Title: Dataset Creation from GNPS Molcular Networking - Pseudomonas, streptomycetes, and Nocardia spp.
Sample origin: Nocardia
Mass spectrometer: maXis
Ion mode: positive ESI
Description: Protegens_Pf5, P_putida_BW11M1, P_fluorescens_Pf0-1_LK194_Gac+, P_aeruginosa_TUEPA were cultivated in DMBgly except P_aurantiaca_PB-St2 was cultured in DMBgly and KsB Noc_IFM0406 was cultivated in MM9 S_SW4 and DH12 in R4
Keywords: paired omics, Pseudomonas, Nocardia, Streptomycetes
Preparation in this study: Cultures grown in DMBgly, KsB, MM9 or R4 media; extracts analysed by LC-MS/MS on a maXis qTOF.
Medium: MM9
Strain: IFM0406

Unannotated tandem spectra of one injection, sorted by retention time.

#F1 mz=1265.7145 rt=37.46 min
strong (>30%): 95.049 125.096 283.154 457.332 475.342 493.353 583.363 601.374 619.384 725.465 727.476 743.473 761.483 762.488

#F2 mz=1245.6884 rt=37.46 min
strong (>30%): 95.049 125.096 213.185 235.133 253.144 283.155 531.298 565.352 583.365 601.375 619.382 620.390 725.463 743.472

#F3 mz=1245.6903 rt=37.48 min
strong (>30%): 95.049 213.184 253.143 283.155 531.297 565.354 583.364 601.374 619.386 620.386 725.464 743.472 761.486 779.490

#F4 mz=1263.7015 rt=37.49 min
strong (>30%): 95.049 125.096 407.244 493.353 583.364 601.375 619.386 707.454 725.464 726.466 743.475 761.485 762.486 779.496

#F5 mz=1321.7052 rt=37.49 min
strong (>30%): 1321.692
medium (5-30%): 125.096 283.154 355.248 543.355 707.448 725.456 743.478 744.476 761.480 762.484 1303.671 1304.684 1319.672

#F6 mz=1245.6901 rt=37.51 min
strong (>30%): 95.049 125.096 213.184 253.143 283.155 531.297 547.342 565.353 583.362 601.374 619.383 725.462 743.474 779.494

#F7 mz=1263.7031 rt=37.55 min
strong (>30%): 95.049 125.096 355.247 407.243 471.275 583.363 601.375 619.385 707.452 725.463 743.474 744.479 761.483 762.486

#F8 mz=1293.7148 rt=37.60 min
strong (>30%): 125.096 523.291 671.401 777.479 795.490 813.501 814.504
medium (5-30%): 95.049 617.369 653.391 672.404 741.457 759.469 796.493

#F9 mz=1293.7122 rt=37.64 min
strong (>30%): 125.096 523.291 671.401 777.479 795.490 813.500 814.504
medium (5-30%): 95.049 505.280 617.369 653.391 672.404 741.458 759.469

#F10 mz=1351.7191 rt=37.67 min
strong (>30%): 1351.699
medium (5-30%): 125.096 523.296 527.361 533.208 671.403 672.398 741.462 777.472 795.489 796.488 813.499 814.503 1333.684

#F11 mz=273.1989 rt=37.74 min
strong (>30%): 273.196
weak (<5%): 71.086 81.071 83.086 95.086 99.986 161.068 173.072 189.103 224.021 256.210 271.187

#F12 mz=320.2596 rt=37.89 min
strong (>30%): 320.257
medium (5-30%): 105.072 197.091 204.137 225.053 232.134 250.146 255.210 271.106 292.157 301.141 302.287 318.207 318.240

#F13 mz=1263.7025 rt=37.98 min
strong (>30%): 95.049 125.096 355.248 407.244 471.274 601.375 619.385 707.452 725.465 726.467 743.474 744.477 761.485 797.505

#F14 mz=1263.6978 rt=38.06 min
strong (>30%): 95.049 125.096 371.222 407.244 489.285 583.363 601.374 619.385 707.453 725.462 726.465 743.474 761.484 762.487

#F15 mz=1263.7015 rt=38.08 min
strong (>30%): 95.049 125.096 355.248 407.244 489.286 601.374 619.385 707.453 725.463 726.467 743.475 761.484 762.488 797.506

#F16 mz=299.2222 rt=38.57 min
strong (>30%): 299.219
medium (5-30%): 74.096 85.100
weak (<5%): 71.085

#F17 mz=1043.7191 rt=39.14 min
strong (>30%): 1043.708
weak (<5%): 85.065 87.082 89.060 95.048 101.096 103.075 117.091 147.103 161.117 192.132 219.162 263.181 549.487

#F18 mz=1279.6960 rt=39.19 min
strong (>30%): 95.049 125.096 523.292 671.401 672.404 759.469 777.480 795.489 813.500 814.506
medium (5-30%): 365.195 487.270 653.393 741.458

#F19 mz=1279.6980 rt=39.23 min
strong (>30%): 125.096 523.292 671.400 672.405 759.468 777.479 795.490 813.501 814.503
medium (5-30%): 95.049 487.269 617.368 653.391 741.457

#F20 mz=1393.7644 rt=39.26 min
strong (>30%): 1319.668 1393.751
medium (5-30%): 255.194 313.275 324.247 401.288 617.371 671.401 813.497 814.501 1320.675 1321.690 1321.708 1349.746

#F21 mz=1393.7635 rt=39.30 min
strong (>30%): 1319.670 1393.753
medium (5-30%): 95.050 405.224 407.243 488.276 506.288 523.295 671.400 672.401 813.501 835.426 1320.680 1350.764

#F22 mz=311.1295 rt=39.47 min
strong (>30%): 67.055 81.069 83.086 90.976 95.048 97.102 133.974 142.938 181.133 223.064 254.153 277.216 290.888 308.896

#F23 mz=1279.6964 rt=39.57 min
strong (>30%): 95.049 125.096 365.196 523.291 671.401 759.469 777.480 795.489 813.500 814.503
medium (5-30%): 617.368 672.404 741.458 760.471

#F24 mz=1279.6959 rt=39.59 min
strong (>30%): 95.049 125.096 365.196 523.291 671.401 777.480 795.490 813.500 814.503
medium (5-30%): 617.370 653.392 672.404 741.457 759.468

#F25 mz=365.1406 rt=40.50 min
strong (>30%): 365.136
medium (5-30%): 71.086 90.977 123.941 131.071 184.889 203.053 230.041 237.071 247.096 275.072 343.034 345.028 363.215

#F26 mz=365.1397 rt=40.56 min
strong (>30%): 230.044 275.078 365.136
medium (5-30%): 80.948 84.081 123.116 184.889 201.094 203.052 243.070 243.098 257.067 325.213 363.215

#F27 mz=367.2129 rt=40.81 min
strong (>30%): 365.135 367.211
medium (5-30%): 64.977 198.988 203.052 223.206 243.103 257.064 275.078 343.033 345.030 365.105 365.194 365.226

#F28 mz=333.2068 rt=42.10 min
strong (>30%): 331.210 333.205
medium (5-30%): 90.977 91.054 187.089 240.270 262.132 277.144 290.128 290.890 291.130 304.181 308.897
weak (<5%): 272.878

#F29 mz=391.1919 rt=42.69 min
strong (>30%): 391.189
medium (5-30%): 149.024 389.251
weak (<5%): 123.096 188.072 225.042 257.114 279.193 301.055 334.834 335.150 388.301 388.392 389.173

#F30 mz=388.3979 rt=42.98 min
strong (>30%): 91.054 296.332 388.395
medium (5-30%): 92.059 297.335 385.293 386.296
weak (<5%): 81.070 109.101 149.024 226.099 298.336 311.293 329.212

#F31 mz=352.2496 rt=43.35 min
strong (>30%): 81.018 94.026 236.162
medium (5-30%): 95.034 108.042 136.074 150.090 164.104 192.136 194.117 207.159 237.165 250.179 252.158

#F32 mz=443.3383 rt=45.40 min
strong (>30%): 443.335
weak (<5%): 83.085 142.938 189.013 204.087 245.100 299.259 300.260 301.141 311.126 357.148 370.249 371.254 441.283

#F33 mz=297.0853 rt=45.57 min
strong (>30%): 265.020 266.999 281.051 283.031
medium (5-30%): 73.047 225.043 229.001 248.989 256.264 266.021 267.018 282.053 284.030 285.033

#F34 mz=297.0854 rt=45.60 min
strong (>30%): 266.999 281.052 283.031 284.031
medium (5-30%): 73.046 207.032 225.043 256.264 265.020 266.021 268.000 268.997 282.051 285.027

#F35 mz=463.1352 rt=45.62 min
strong (>30%): 223.064 225.043 281.051 299.062
medium (5-30%): 73.047 207.033 224.064 226.044 266.999 282.052 285.010 300.063 301.060 355.070

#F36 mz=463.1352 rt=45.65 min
strong (>30%): 223.064 225.043 281.051 299.062
medium (5-30%): 73.047 207.033 224.065 226.044 282.052 285.010 300.063 301.061 355.071 385.293

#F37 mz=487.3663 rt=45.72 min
strong (>30%): 487.362
weak (<5%): 81.031 89.060 103.075 367.283 429.260 485.114

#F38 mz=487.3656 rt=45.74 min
strong (>30%): 487.361
weak (<5%): 142.938 305.158 367.281 485.112

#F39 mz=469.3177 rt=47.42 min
strong (>30%): 469.314
weak (<5%): 59.049 81.070 89.059 95.085 101.071 109.102 123.115 133.086 275.112 325.196 371.160 467.297

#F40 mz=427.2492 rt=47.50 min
strong (>30%): 189.016 301.141 427.245
medium (5-30%): 127.114 281.136 302.144 315.121 317.136 365.194 366.199 425.216 425.287
weak (<5%): 171.005 190.018

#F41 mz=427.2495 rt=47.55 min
strong (>30%): 189.016 301.142
medium (5-30%): 127.112 302.144 315.122 317.138 365.194 425.215 427.246
weak (<5%): 171.005 190.019 281.135 303.149 371.163

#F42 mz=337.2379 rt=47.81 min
strong (>30%): 337.235
medium (5-30%): 67.053 81.070 82.072 83.084 89.060 97.065 97.100 109.102 111.115 200.163 335.183 335.216 335.249

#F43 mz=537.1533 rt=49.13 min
strong (>30%): 73.047 223.064 267.000 285.010 299.062 355.070 356.071
medium (5-30%): 207.033 225.043 281.052 286.010 287.007 357.069 371.101

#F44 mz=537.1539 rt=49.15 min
strong (>30%): 73.047 223.064 266.999 285.010 299.062 355.070 356.071
medium (5-30%): 207.032 224.065 225.043 281.051 286.010 300.064 357.068

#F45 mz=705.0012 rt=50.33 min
strong (>30%): 81.031 99.081 103.075 117.091 175.133 179.116 186.124
medium (5-30%): 59.049 89.060 157.103 161.117 208.137 233.176 703.456

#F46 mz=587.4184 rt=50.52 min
strong (>30%): 587.414
weak (<5%): 73.028 81.031 89.060 103.075 117.091 375.236 419.262 433.278 535.347 549.362 579.372 584.397 585.399

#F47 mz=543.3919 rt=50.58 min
strong (>30%): 543.388
weak (<5%): 59.049 81.031 89.059 101.070 117.091 133.086 233.076 283.263 375.239 389.251 433.277 541.369 541.408

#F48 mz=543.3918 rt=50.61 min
strong (>30%): 543.387
weak (<5%): 73.027 81.031 89.060 101.072 103.074 117.091 123.117 133.086 375.236 433.277 491.319 541.375 541.445

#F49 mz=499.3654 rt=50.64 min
strong (>30%): 499.362
weak (<5%): 74.096 89.060 101.071 109.101 133.087 210.110 243.120 275.114 313.274 443.299 497.346 497.380 497.418

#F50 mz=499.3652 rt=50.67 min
strong (>30%): 499.361
weak (<5%): 101.070 133.086 243.123 319.135 497.345 497.419

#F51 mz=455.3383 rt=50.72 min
strong (>30%): 455.335
medium (5-30%): 453.319
weak (<5%): 81.069 89.060 101.070 107.968 209.079 211.093 261.132 301.139 341.208 343.031 351.213 453.249

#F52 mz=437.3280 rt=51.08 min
strong (>30%): 437.325
weak (<5%): 89.063 90.977 139.075 154.120 243.033 355.124 373.233 434.280 435.194

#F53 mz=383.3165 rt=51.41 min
strong (>30%): 383.314
weak (<5%): 71.083 100.076 101.071 116.052 297.087 315.189 317.201 381.191 381.255 381.297 381.321

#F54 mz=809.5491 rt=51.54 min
strong (>30%): 103.076 115.076 117.091 809.542
medium (5-30%): 81.030 99.080 175.133 201.129 208.137 231.160 233.175 433.277 665.448 780.524

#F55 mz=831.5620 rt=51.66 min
strong (>30%): 831.556
weak (<5%): 89.060 99.080 101.059 103.076 115.075 117.091 147.102 161.118 179.116 186.124 208.137 433.276 651.429

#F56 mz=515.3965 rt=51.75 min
strong (>30%): 515.392
weak (<5%): 101.071 123.079 233.048 233.077 240.231 371.180 401.188 443.198 447.287 513.319 513.376 513.414 513.503

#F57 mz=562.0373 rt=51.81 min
strong (>30%): 559.419 560.422
medium (5-30%): 81.031 117.091 211.095 309.281 433.280 559.382
weak (<5%): 85.064 87.081 103.076 477.303 493.351 560.385

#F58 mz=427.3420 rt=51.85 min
strong (>30%): 427.340
weak (<5%): 83.085 167.103 213.072 293.209 301.144 311.295 315.119 341.249 365.190 425.212 425.285 425.307 425.326

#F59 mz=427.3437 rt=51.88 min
strong (>30%): 427.341
weak (<5%): 167.105 189.016 213.068 215.069 301.143 327.145 365.194 381.199 385.181 389.209 425.215 425.292 425.328

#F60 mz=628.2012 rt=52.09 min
strong (>30%): 223.064 355.070 356.071
medium (5-30%): 73.047 225.044 267.000 281.052 285.010 299.062 341.018 357.068 359.029 360.029 371.102
